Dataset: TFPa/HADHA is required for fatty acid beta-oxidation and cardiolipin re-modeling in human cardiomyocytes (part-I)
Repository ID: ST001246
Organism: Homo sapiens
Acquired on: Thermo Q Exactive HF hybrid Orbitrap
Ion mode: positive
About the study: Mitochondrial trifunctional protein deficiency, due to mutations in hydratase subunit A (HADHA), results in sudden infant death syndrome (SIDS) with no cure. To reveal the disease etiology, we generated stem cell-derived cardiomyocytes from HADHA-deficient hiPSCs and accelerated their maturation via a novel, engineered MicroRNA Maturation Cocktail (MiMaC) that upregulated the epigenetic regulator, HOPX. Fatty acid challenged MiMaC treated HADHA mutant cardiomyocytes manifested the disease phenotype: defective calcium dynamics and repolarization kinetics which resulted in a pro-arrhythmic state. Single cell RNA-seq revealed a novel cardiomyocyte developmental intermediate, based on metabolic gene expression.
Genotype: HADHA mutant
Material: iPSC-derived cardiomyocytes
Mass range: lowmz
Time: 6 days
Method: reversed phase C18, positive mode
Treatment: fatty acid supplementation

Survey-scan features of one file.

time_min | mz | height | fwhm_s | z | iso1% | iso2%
9.38 | 303.1468 | 2.1e5 | 13 | - | - | -
9.39 | 132.1382 | 8.4e5 | 6 | - | - | -
9.39 | 832.6967 | 7.5e5 | 4 | 1 | 63 | 23
9.39 | 149.0166 | 2.1e5 | 4 | - | - | -
9.39 | 227.2062 | 2.1e5 | 2 | - | - | -
9.39 | 369.3514 | 1.6e5 | 6 | - | - | -
9.40 | 149.0183 | 4.1e5 | 3 | - | - | -
9.41 | 797.6624 | 2.6e5 | 6 | - | - | -
9.41 | 691.4177 | 1.6e5 | 9 | - | - | -
9.42 | 130.1659 | 2.3e5 | 3 | - | - | -
9.42 | 214.1450 | 1.8e5 | 9 | - | - | -
9.43 | 130.1534 | 2.3e5 | 9 | - | - | -
9.44 | 323.1965 | 6.8e5 | 59 | - | - | -
9.44 | 792.7074 | 6.0e5 | 6 | 1 | 53 | -
9.44 | 435.3216 | 4.3e5 | 41 | - | - | -
9.44 | 192.1384 | 3.9e5 | 180 | - | - | -
9.44 | 429.2401 | 2.2e5 | 5 | - | - | -
9.44 | 214.1119 | 1.7e5 | 2 | - | - | -
9.45 | 135.0838 | 5.8e5 | 9 | - | - | -
9.46 | 797.7858 | 3.8e5 | 4 | 1 | 78 | 26
9.46 | 196.1790 | 1.8e5 | 12 | - | - | -
9.47 | 225.2092 | 6.4e5 | 59 | - | - | -
9.47 | 825.8164 | 2.6e5 | 6 | - | - | -
9.47 | 239.2246 | 1.8e5 | 9 | - | - | -
9.47 | 873.6932 | 1.6e5 | 5 | - | - | -
9.48 | 214.0310 | 3.3e5 | 2 | - | - | -
9.48 | 210.3131 | 1.8e5 | 5 | - | - | -
9.49 | 132.1382 | 9.1e5 | 25 | - | - | -
9.49 | 823.6778 | 3.0e5 | 7 | - | - | -
9.49 | 432.2379 | 1.9e5 | 5 | - | - | -
9.50 | 149.0162 | 2.3e5 | 9 | - | - | -
9.50 | 130.1534 | 2.3e5 | 17 | - | - | -
9.51 | 899.7088 | 2.0e5 | 2 | 1 | 41 | -
9.51 | 214.1466 | 1.9e5 | 7 | - | - | -
9.51 | 196.1591 | 1.9e5 | 20 | - | - | -
9.51 | 315.2101 | 1.7e5 | 5 | - | - | -
9.52 | 353.2517 | 2.8e5 | 41 | - | - | -
9.53 | 130.1614 | 5.9e5 | 2 | - | - | -
9.53 | 214.1052 | 4.7e5 | 66 | - | - | -
9.53 | 279.1771 | 3.9e5 | 131 | - | - | -
9.53 | 214.0705 | 2.4e5 | 12 | - | - | -
9.54 | 214.1018 | 1.2e6 | 51 | - | - | -
9.54 | 149.0303 | 2.5e5 | 8 | - | - | -
9.54 | 214.1487 | 2.2e5 | 4 | - | - | -
9.54 | 217.9688 | 1.9e5 | 5 | - | - | -
9.54 | 214.0338 | 1.7e5 | 3 | - | - | -
9.54 | 894.7550 | 5.1e5 | 13 | - | - | -
9.54 | 575.5034 | 2.1e5 | 5 | 1 | 24 | -
9.56 | 135.0838 | 5.4e5 | 13 | - | - | -
9.57 | 464.3732 | 4.1e5 | 62 | - | - | -
9.57 | 970.7844 | 2.2e5 | 5 | 1 | 66 | -
9.57 | 301.1945 | 2.0e5 | 8 | - | - | -
9.58 | 920.7700 | 8.1e5 | 13 | 1 | 62 | -
9.58 | 599.5031 | 4.6e5 | 6 | 1 | 39 | -
9.58 | 868.7380 | 3.3e5 | 5 | - | - | -
9.58 | 369.3515 | 2.8e5 | 8 | - | - | -
9.58 | 383.3306 | 2.3e5 | 3 | - | - | -
9.58 | 627.5338 | 1.6e5 | 3 | - | - | -
9.59 | 214.9538 | 2.6e5 | 5 | - | - | -
9.59 | 655.6424 | 1.6e5 | 6 | - | - | -
9.59 | 279.1734 | 3.4e5 | 28 | - | - | -
9.59 | 196.1800 | 1.9e5 | 10 | - | - | -
9.60 | 210.3150 | 1.6e5 | 3 | - | - | -
9.61 | 818.7234 | 5.5e5 | 17 | - | - | -
9.61 | 410.3860 | 4.1e5 | 5 | 1 | 10 | -
9.61 | 708.6654 | 3.4e5 | 4 | 1 | 53 | -
9.61 | 688.6036 | 2.3e5 | 6 | 1 | 46 | -
9.62 | 895.7574 | 3.7e5 | 11 | - | - | -
9.63 | 409.3827 | 1.2e6 | 4 | - | - | -
9.63 | 654.6392 | 4.0e5 | 6 | - | - | -
9.63 | 819.7263 | 3.4e5 | 16 | - | - | -
9.63 | 371.2402 | 3.3e5 | 51 | - | - | -
9.63 | 899.7079 | 1.9e5 | 3 | 1 | 58 | -
9.63 | 713.6201 | 1.9e5 | 4 | 1 | 70 | -
9.65 | 186.0537 | 1.7e5 | 5 | - | - | -
9.66 | 750.5578 | 2.6e5 | 6 | - | - | -
9.67 | 825.8170 | 6.2e5 | 5 | 1 | 60 | -
9.67 | 823.6780 | 2.9e5 | 7 | 1 | 53 | -
9.67 | 429.2401 | 1.9e5 | 12 | - | - | -
9.67 | 190.0499 | 1.7e5 | 3 | - | - | -
9.68 | 925.7242 | 2.8e5 | 9 | - | - | -
9.68 | 342.1678 | 1.8e5 | 3 | - | - | -
9.69 | 213.2305 | 2.2e5 | 2 | - | - | -
9.69 | 279.1358 | 1.9e5 | 6 | - | - | -
9.70 | 131.1562 | 2.6e5 | 7 | - | - | -
9.70 | 214.0660 | 1.7e5 | 4 | - | - | -
9.71 | 130.1647 | 2.5e5 | 3 | - | - | -
9.71 | 130.1532 | 2.5e5 | 5 | - | - | -
9.71 | 210.0583 | 2.0e5 | 12 | - | - | -
9.71 | 926.7276 | 1.6e5 | 7 | - | - | -
9.71 | 214.0311 | 1.8e5 | 4 | - | - | -
9.71 | 217.9694 | 1.7e5 | 9 | - | - | -
9.73 | 208.8911 | 1.6e5 | 7 | - | - | -
9.73 | 977.7564 | 4.6e5 | 5 | 1 | 57 | 25
9.73 | 1003.7709 | 1.8e5 | 1 | - | - | -
9.74 | 302.1443 | 2.4e6 | 37 | - | - | -
9.74 | 946.7859 | 9.7e5 | 6 | 1 | 74 | -
9.74 | 844.7390 | 8.4e5 | 18 | - | - | -
9.74 | 972.8013 | 7.5e5 | 6 | 1 | 82 | 40
9.74 | 951.7410 | 5.9e5 | 6 | 1 | 50 | -
9.74 | 579.2926 | 4.7e5 | 12 | 1 | 39 | -
9.74 | 998.8159 | 2.2e5 | 4 | 1 | 78 | 57
9.74 | 432.2378 | 1.9e5 | 7 | - | - | -
9.74 | 846.7460 | 1.8e5 | 19 | - | - | -
9.74 | 214.1450 | 1.6e5 | 8 | - | - | -
9.76 | 198.1766 | 2.8e5 | 12 | - | - | -
9.76 | 164.9205 | 1.7e5 | 8 | - | - | -
9.76 | 849.6939 | 4.7e5 | 6 | 1 | 60 | -
9.77 | 845.7422 | 5.3e5 | 18 | - | - | -
9.77 | 715.6206 | 2.0e5 | 3 | - | - | -
9.77 | 214.0328 | 1.9e5 | 5 | - | - | -
9.78 | 719.5734 | 2.3e5 | 5 | 1 | 49 | -
9.78 | 537.3945 | 1.9e5 | 3 | - | - | -
9.79 | 239.2245 | 2.1e5 | 5 | - | - | -
9.80 | 870.7544 | 1.6e6 | 10 | 1 | 53 | -
9.80 | 414.2695 | 8.4e5 | 38 | - | - | -
9.80 | 875.7096 | 7.7e5 | 8 | 1 | 74 | 20
9.80 | 317.1148 | 6.5e5 | 40 | 1 | 18 | -
9.80 | 714.6186 | 4.4e5 | 5 | - | - | -
9.80 | 303.1469 | 2.9e5 | 12 | - | - | -
9.80 | 691.4175 | 2.8e5 | 8 | - | - | -
9.80 | 450.3576 | 2.6e5 | 9 | - | - | -
9.80 | 369.3515 | 2.5e5 | 5 | - | - | -
9.80 | 206.8938 | 2.2e5 | 5 | - | - | -
9.80 | 853.8473 | 1.8e5 | 4 | 1 | 84 | -
9.80 | 940.8305 | 1.7e5 | 4 | 1 | 75 | -
9.80 | 954.8472 | 1.6e5 | 4 | - | - | -
9.81 | 768.7076 | 7.8e5 | 4 | 1 | 52 | -
9.81 | 773.6620 | 3.5e5 | 4 | 1 | 48 | -
9.81 | 124.0870 | 3.4e5 | 24 | - | - | -
9.81 | 196.1794 | 2.0e5 | 4 | - | - | -
9.84 | 149.0302 | 2.3e5 | 9 | - | - | -
9.84 | 214.1472 | 2.0e5 | 7 | - | - | -
9.84 | 901.7252 | 1.6e6 | 10 | 1 | 71 | -
9.84 | 799.6783 | 1.3e6 | 5 | 1 | 53 | -
9.84 | 864.8012 | 4.4e5 | 4 | 1 | 61 | -
9.84 | 668.6546 | 4.2e5 | 5 | 1 | 43 | -
9.84 | 878.8154 | 3.2e5 | 4 | 1 | 48 | -
9.84 | 966.8477 | 3.1e5 | 7 | 1 | 77 | -
9.84 | 214.1120 | 2.0e5 | 6 | - | - | -
9.85 | 928.7444 | 1.1e6 | 8 | 1 | 41 | 12
9.85 | 135.0837 | 5.6e5 | 13 | - | - | -
9.85 | 925.7972 | 2.8e5 | 7 | - | - | -
9.85 | 419.3153 | 1.9e5 | 9 | - | - | -
9.85 | 846.7112 | 1.9e5 | 4 | 1 | 66 | -
9.86 | 214.0705 | 2.9e5 | 13 | - | - | -
9.86 | 198.1766 | 2.4e5 | 2 | - | - | -
9.87 | 927.7409 | 1.8e6 | 8 | - | - | -
9.87 | 953.7561 | 8.2e5 | 6 | - | - | -
9.87 | 992.8636 | 4.6e5 | 7 | 1 | 72 | -
9.87 | 951.8149 | 3.2e5 | 5 | 1 | 37 | -
9.87 | 1006.8789 | 3.2e5 | 5 | 1 | 50 | -
9.87 | 980.8621 | 2.1e5 | 6 | - | - | -
9.88 | 214.9526 | 2.3e5 | 5 | - | - | -
9.88 | 213.2317 | 2.2e5 | 3 | - | - | -
9.88 | 1018.8787 | 2.1e5 | 5 | - | - | -
9.89 | 943.7139 | 1.9e5 | 5 | - | - | -
9.89 | 825.6941 | 1.4e6 | 7 | 1 | 70 | 18
9.89 | 950.8094 | 8.2e5 | 5 | - | - | -
9.89 | 890.8168 | 4.8e5 | 6 | 1 | 69 | 14
9.89 | 904.8320 | 3.4e5 | 5 | 1 | 50 | -
9.89 | 601.5189 | 2.5e5 | 7 | - | - | -
9.89 | 603.5341 | 2.4e5 | 5 | - | - | -
9.89 | 955.7623 | 2.0e5 | 5 | - | - | -
9.89 | 981.8671 | 1.8e5 | 5 | - | - | -
9.89 | 998.8163 | 1.7e5 | 7 | - | - | -
9.90 | 218.0844 | 1.8e5 | 16 | - | - | -
9.90 | 1019.8815 | 1.7e5 | 5 | - | - | -
9.90 | 196.1590 | 1.7e5 | 3 | - | - | -
9.91 | 214.1087 | 2.2e5 | 14 | - | - | -
9.91 | 142.0039 | 2.1e5 | 9 | - | - | -
9.92 | 130.1634 | 3.3e5 | 33 | - | - | -
9.93 | 301.1945 | 1.9e5 | 8 | - | - | -
9.93 | 214.0341 | 1.8e5 | 7 | - | - | -
9.94 | 853.8478 | 1.8e5 | 7 | - | - | -
9.94 | 211.1935 | 7.7e5 | 85 | - | - | -
9.94 | 917.8359 | 3.8e5 | 5 | 1 | 34 | -
9.94 | 931.8513 | 2.4e5 | 5 | - | - | -
9.94 | 149.0304 | 2.3e5 | 4 | - | - | -
9.94 | 902.8140 | 1.6e5 | 4 | - | - | -
9.95 | 851.7099 | 1.9e6 | 7 | 1 | 65 | -
9.95 | 227.2063 | 2.0e5 | 5 | - | - | -
9.95 | 149.0165 | 1.8e5 | 3 | - | - | -
9.96 | 214.0293 | 4.4e5 | 2 | - | - | -
9.97 | 916.8334 | 5.5e5 | 5 | - | - | -
9.97 | 825.8166 | 4.3e5 | 4 | 1 | 68 | -
9.97 | 930.8485 | 4.1e5 | 5 | - | - | -
9.97 | 753.7147 | 2.0e5 | 2 | - | - | -
9.97 | 867.6835 | 1.9e5 | 6 | - | - | -
9.98 | 853.7166 | 3.6e5 | 6 | - | - | -
9.98 | 213.2297 | 1.7e5 | 3 | - | - | -
9.99 | 752.7123 | 2.3e5 | 4 | - | - | -
9.99 | 132.1656 | 1.7e5 | 4 | - | - | -
9.99 | 130.1612 | 7.1e5 | 57 | - | - | -
9.99 | 213.2316 | 2.6e5 | 4 | - | - | -
9.99 | 214.9531 | 2.5e5 | 4 | - | - | -
10.01 | 956.8627 | 4.2e5 | 6 | 1 | 54 | -
10.01 | 696.5776 | 2.5e5 | 4 | - | - | -
10.01 | 893.6990 | 2.3e5 | 6 | 1 | 69 | -
10.02 | 369.3516 | 6.5e5 | 6 | - | - | -
